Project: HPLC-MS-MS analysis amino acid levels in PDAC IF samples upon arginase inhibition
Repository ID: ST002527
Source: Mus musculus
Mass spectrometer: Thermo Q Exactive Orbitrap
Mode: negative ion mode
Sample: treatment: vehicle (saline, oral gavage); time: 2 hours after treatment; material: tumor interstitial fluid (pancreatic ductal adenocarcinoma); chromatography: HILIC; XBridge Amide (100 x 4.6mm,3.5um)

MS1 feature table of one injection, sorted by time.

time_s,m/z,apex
809,142.999,4.9e4
809,310.902,2.0e4
811,103.040,6.0e5
811,130.051,1.6e5
814,101.036,1.7e4
814,260.952,1.7e4
817,141.012,4.5e4
818,142.999,5.4e4
818,89.015,4.1e4
820,119.017,6.8e5
820,76.970,2.3e4
820,258.957,1.7e4
821,89.037,4.1e4
821,130.092,2.0e4
823,75.009,4.4e5
824,156.986,2.1e4
826,141.011,5.6e4
826,61.020,4.3e4
827,119.031,3.3e4
829,89.417,1.8e4
830,121.031,6.0e4
832,89.034,5.9e4
838,219.007,1.7e4
838,185.046,1.7e4
840,75.009,4.8e5
840,89.015,4.5e4
840,162.049,1.9e4
841,227.990,1.7e4
843,88.994,7.9e4
844,89.022,2.2e5
844,119.031,3.7e4
847,178.844,1.0e5
847,125.900,6.7e4
847,294.029,2.0e4
847,105.960,1.8e4
849,75.009,4.8e5
849,272.776,2.4e4
850,61.990,2.6e4
852,270.779,7.0e4
852,236.916,1.8e4
